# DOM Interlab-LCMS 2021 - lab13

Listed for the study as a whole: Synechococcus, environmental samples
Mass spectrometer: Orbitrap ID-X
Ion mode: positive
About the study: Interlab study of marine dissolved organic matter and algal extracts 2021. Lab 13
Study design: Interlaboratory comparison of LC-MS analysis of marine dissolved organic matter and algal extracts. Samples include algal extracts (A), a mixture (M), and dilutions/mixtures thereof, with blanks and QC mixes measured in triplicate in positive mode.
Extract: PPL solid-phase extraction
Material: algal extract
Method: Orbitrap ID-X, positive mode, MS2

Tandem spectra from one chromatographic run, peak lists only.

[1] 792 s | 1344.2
Mz: [483.8,313.6,245.4,484.9,227.4,314.6,246.4,228.4,189.3,125.2,171.3,501.9,485.9,502.9,146.9,173.5,313.6,257.5,686.1,172.3,146.9,239.5,126.2,1006.7,143.2,573.6,815.4,1296.2]
ab: [1000,968,778,748,620,380,204,121,120,80,78,45,34,30,21,19,16,16,15,14,14,14,13,13,13,13,13,12]

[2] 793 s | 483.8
Mz: [483.8,283.5,89.1,284.5,189.3,125.2,133.2,97.2,227.4,83.2,71.2,95.2,173.5,134.2,85.2,177.3,90.2,483.9,466.8,69.1]
ab: [1000,433,414,402,323,313,302,269,143,121,107,94,92,91,81,78,78,63,46,15]

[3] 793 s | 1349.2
Mz: [687.1,686.1,688.1,173.5,498.8,497.8,689.1,355.4,429.6,299.4,239.3,447.1,499.8,430.6,285.4,380.9,924.4,361.3,252.5,220.9,321.6,252.0,307.1,180.2,159.0,264.6,313.0,179.2]
ab: [1000,680,659,378,116,102,40,39,36,35,29,28,28,26,26,26,26,25,25,24,23,23,23,22,22,22,21,20]

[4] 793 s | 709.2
Mz: [313.6,167.2,709.1,314.6,511.9,139.2,273.4,709.2,512.9,199.3,497.8,483.8,245.4,227.4,95.2,241.3,511.9,168.2,274.4,255.4,417.4,153.2,233.3,498.8,484.9,418.4,361.4,109.2]
ab: [1000,339,272,237,219,130,121,113,99,88,58,52,46,37,32,30,30,29,24,24,24,23,20,20,19,18,18,16]

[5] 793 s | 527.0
Mz: [327.5,133.2,89.1,328.5,177.3,527.0,130.2,283.5,134.2,239.4,173.5,221.4,509.9,90.2,510.9,195.3,178.3,87.1,284.5]
ab: [1000,698,613,203,192,173,66,49,46,43,35,33,31,26,19,19,18,17,12]

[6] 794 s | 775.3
Mz: [604.1,313.6,605.1,290.5,291.5,603.1,173.5,579.1,308.5,314.6,309.5,323.6,311.6,365.6,731.1,622.1,309.5,562.0,455.8,133.2,741.1,327.6,709.1,95.2,562.0,292.5,364.6,580.1]
ab: [1000,340,314,213,194,136,118,87,69,54,47,42,36,32,32,30,30,28,25,25,25,25,23,23,21,21,21,20]

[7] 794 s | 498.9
Mz: [170.3,480.8,481.8,311.6,244.4,125.2,107.2,152.3,142.3,153.2,171.3,135.2,227.4,89.1,97.2,312.6,283.5,133.2,146.8]
ab: [1000,661,316,288,159,137,118,112,111,102,88,85,84,82,81,75,74,59,12]

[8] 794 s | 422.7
Mz: [127.2,149.2,109.2,71.2,128.2,150.2,69.1,113.2,83.2,195.3,110.2,173.5,71.1,89.1,167.2,67.1]
ab: [1000,444,346,113,58,33,28,28,26,23,23,21,18,15,13,13]

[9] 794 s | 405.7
Mz: [127.2,149.2,109.2,71.2,128.2,173.5,83.2,69.1,113.2,150.2,110.2,71.1,67.1,85.2,227.4]
ab: [1000,600,517,135,63,58,52,52,50,35,30,29,24,18,13]

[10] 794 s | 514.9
Mz: [183.3,165.3,155.3,109.2,184.3,209.4,137.2,95.2,125.2,133.2,123.2,93.2,480.8,81.2,89.1,125.2,119.2,497.9,496.9]
ab: [1000,232,162,145,125,99,82,63,53,51,50,49,49,48,46,45,42,22,12]

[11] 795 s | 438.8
Mz: [239.4,89.1,133.2,240.4,177.3,151.2,421.8,130.2,195.3,134.2,71.2,90.2,173.5]
ab: [1000,459,391,81,68,44,43,41,37,17,14,13,11]

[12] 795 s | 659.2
Mz: [89.1,133.2,460.7,459.7,177.3,134.2,90.2,461.7,499.8,173.5,87.1,178.3,498.8,131.2,221.4,643.1,403.6,402.6,371.6,130.2,416.7,175.3,415.7,372.6,497.8,500.8,644.1]
ab: [1000,798,557,333,250,192,134,111,97,81,75,62,53,35,34,30,29,28,28,26,23,21,21,21,17,17,13]
